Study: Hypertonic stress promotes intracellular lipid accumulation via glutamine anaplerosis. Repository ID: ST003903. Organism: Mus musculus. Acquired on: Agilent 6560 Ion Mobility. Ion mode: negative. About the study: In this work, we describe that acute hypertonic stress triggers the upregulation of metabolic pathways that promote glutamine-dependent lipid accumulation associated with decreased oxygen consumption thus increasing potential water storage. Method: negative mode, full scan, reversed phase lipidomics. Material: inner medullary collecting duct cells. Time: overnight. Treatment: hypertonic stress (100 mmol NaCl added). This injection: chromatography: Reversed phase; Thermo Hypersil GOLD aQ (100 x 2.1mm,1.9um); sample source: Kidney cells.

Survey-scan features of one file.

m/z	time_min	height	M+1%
230.9880	6.68	8.2e3	-
387.0166	6.70	9.0e3	-
445.3171	6.72	1.2e4	-
363.0092	6.72	9.9e3	-
262.9933	6.75	9.0e3	-
331.0027	6.77	9.5e3	-
385.0106	6.77	8.0e3	-
620.3927	6.78	2.4e4	44
267.2326	6.80	1.4e4	-
369.0047	6.80	1.0e4	-
299.0014	6.80	9.3e3	-
305.0053	6.80	8.2e3	-
365.0147	6.80	8.1e3	-
285.0019	6.83	9.8e3	-
286.9997	6.85	1.2e4	-
389.0091	6.85	1.0e4	-
397.0127	6.88	8.9e3	-
337.0087	6.88	8.3e3	-
451.0211	6.88	8.1e3	-
345.0088	6.90	9.2e3	-
264.9913	6.93	8.7e3	-
437.3034	6.95	1.3e4	35
273.0114	6.95	1.0e4	-
582.3767	6.97	8.0e3	-
343.0066	6.97	7.9e3	-
375.0027	6.97	7.8e3	-
242.9911	6.98	9.8e3	-
483.0181	7.00	9.6e3	-
419.0140	7.00	7.9e3	-
245.0002	7.02	7.9e3	-
423.0094	7.05	1.1e4	-
276.9969	7.05	9.7e3	-
387.0126	7.05	8.6e3	-
263.0019	7.07	8.7e3	-
485.0149	7.07	8.0e3	-
580.3979	7.08	1.2e4	41
298.9932	7.10	8.2e3	-
335.0049	7.15	9.7e3	-
281.0002	7.17	1.2e4	-
289.0073	7.17	1.1e4	-
313.0784	7.17	9.5e3	-
397.0104	7.17	8.8e3	-
377.0097	7.17	8.6e3	-
315.0099	7.17	8.4e3	-
271.0037	7.17	8.0e3	-
325.0034	7.18	1.0e4	-
165.0404	7.18	9.0e3	-
299.0048	7.18	8.0e3	-
507.0230	7.18	7.7e3	-
353.0082	7.20	9.5e3	-
297.0023	7.22	9.3e3	-
415.2864	7.23	9.5e3	-
638.5770	7.25	1.2e4	-
230.9877	7.25	8.8e3	-
485.0147	7.25	8.8e3	-
359.0055	7.25	8.3e3	-
469.0164	7.26	8.0e3	-
394.3327	7.28	1.0e4	-
551.4666	7.28	9.8e3	-
477.3436	7.30	9.0e3	-
411.3472	7.32	1.0e4	-
591.0296	7.32	9.6e3	-
397.3318	7.32	8.1e3	-
599.0238	7.32	8.0e3	-
331.1750	7.33	8.2e3	-
509.4208	7.33	8.0e3	-
293.2487	7.35	9.2e3	-
289.0107	7.35	8.8e3	-
273.0097	7.35	8.2e3	-
369.0091	7.36	8.9e3	-
315.0065	7.36	8.3e3	-
337.0109	7.38	8.1e3	-
433.0146	7.40	1.2e4	-
219.0041	7.40	8.3e3	-
419.0115	7.40	8.3e3	-
691.6052	7.41	1.6e4	47
146.9865	7.41	7.8e3	-
162.9827	7.41	7.7e3	-
254.9878	7.43	9.3e3	-
146.9658	7.45	1.6e4	-
421.0132	7.45	1.0e4	-
285.0018	7.45	9.8e3	-
304.9975	7.45	9.0e3	-
263.0078	7.45	8.3e3	-
173.0454	7.46	1.5e4	-
381.0095	7.46	1.2e4	-
1094.9299	7.46	1.0e4	-
267.0057	7.46	9.6e3	-
305.0056	7.46	8.5e3	-
263.0043	7.46	8.1e3	-
527.0232	7.48	1.0e4	-
461.0182	7.48	9.5e3	-
575.0283	7.48	9.4e3	-
139.0068	7.50	1.3e4	-
431.2274	7.50	1.2e4	-
127.0400	7.50	1.1e4	-
283.0049	7.50	9.8e3	-
357.1900	7.50	9.8e3	-
517.0202	7.50	9.6e3	-
377.0131	7.50	9.1e3	-
803.0469	7.50	8.1e3	-
245.1027	7.50	8.0e3	-
487.2539	7.50	7.7e3	-
265.1477	7.51	2.0e4	-
297.1530	7.51	1.6e4	-
459.2287	7.51	1.4e4	-
994.5881	7.51	1.3e4	66
339.1992	7.51	1.2e4	-
666.5098	7.51	1.2e4	-
345.1554	7.51	1.1e4	-
415.2325	7.51	1.1e4	-
445.2429	7.51	1.0e4	-
111.0450	7.51	1.0e4	-
231.0868	7.51	1.0e4	-
299.1496	7.51	1.0e4	-
453.3944	7.51	9.8e3	-
259.1182	7.51	9.7e3	-
439.3781	7.51	9.5e3	-
315.1441	7.51	8.9e3	-
667.5157	7.51	8.9e3	-
429.2108	7.51	8.8e3	-
293.1773	7.51	8.8e3	-
461.2373	7.51	8.8e3	-
849.0513	7.51	8.5e3	-
371.2061	7.51	8.2e3	-
779.0452	7.51	8.0e3	-
389.1813	7.51	7.8e3	-
170.9877	7.51	7.8e3	-
497.4211	7.51	7.7e3	-
165.0189	7.53	2.5e4	-
299.2591	7.53	1.6e4	-
551.3800	7.53	1.4e4	-
788.5439	7.53	1.4e4	60
489.2733	7.53	1.3e4	-
387.2014	7.53	1.3e4	-
185.0815	7.53	1.3e4	-
155.0712	7.53	1.2e4	-
373.1859	7.53	1.2e4	-
317.1597	7.53	9.7e3	-
403.1966	7.53	9.5e3	-
377.0097	7.53	9.5e3	-
447.2221	7.53	9.4e3	-
555.0239	7.53	9.3e3	-
481.4252	7.53	9.3e3	-
525.0237	7.53	9.3e3	-
341.1852	7.53	9.0e3	-
409.0116	7.53	9.0e3	-
475.2553	7.53	8.3e3	-
349.2361	7.53	8.2e3	-
231.0014	7.53	8.2e3	-
359.1693	7.53	8.1e3	-
329.1601	7.55	1.3e4	-
287.1172	7.55	1.0e4	-
663.0328	7.55	9.8e3	-
491.0193	7.55	9.5e3	-
777.0437	7.55	8.5e3	-
299.0051	7.55	8.2e3	-
469.3890	7.55	8.0e3	-
927.0580	7.55	7.9e3	-
399.0117	7.56	1.1e4	-
503.0195	7.56	9.8e3	-
571.0282	7.56	9.8e3	-
429.0159	7.56	9.2e3	-
693.0363	7.56	9.0e3	-
443.0194	7.56	8.4e3	-
199.0015	7.56	8.4e3	-
335.0078	7.56	7.9e3	-
273.0978	7.56	7.7e3	-
293.0034	7.56	7.7e3	-
423.3842	7.58	2.2e4	32
551.0255	7.58	1.1e4	-
483.0186	7.58	1.0e4	-
451.0160	7.58	9.9e3	-
501.0185	7.58	9.5e3	-
749.0434	7.58	8.4e3	-
371.0103	7.60	1.1e4	-
413.0145	7.60	9.7e3	-
583.0289	7.60	9.6e3	-
589.0298	7.60	9.6e3	-
523.0215	7.60	9.3e3	-
411.0146	7.60	9.1e3	-
449.0159	7.61	1.0e4	-
585.0268	7.61	9.7e3	-
254.9938	7.61	9.0e3	-
251.0036	7.61	7.9e3	-
319.2642	7.63	1.9e4	-
359.0063	7.63	9.7e3	-
507.0222	7.63	9.2e3	-
487.3549	7.63	8.0e3	-
242.9877	7.65	1.0e4	-
489.0185	7.65	9.2e3	-
647.0335	7.65	8.8e3	-
267.0011	7.65	8.0e3	-
297.0021	7.66	1.2e4	-
425.0126	7.66	8.4e3	-
219.0043	7.66	7.9e3	-
433.0145	7.70	1.2e4	-
431.0119	7.70	9.9e3	-
407.0111	7.70	9.2e3	-
533.2931	7.70	8.4e3	-
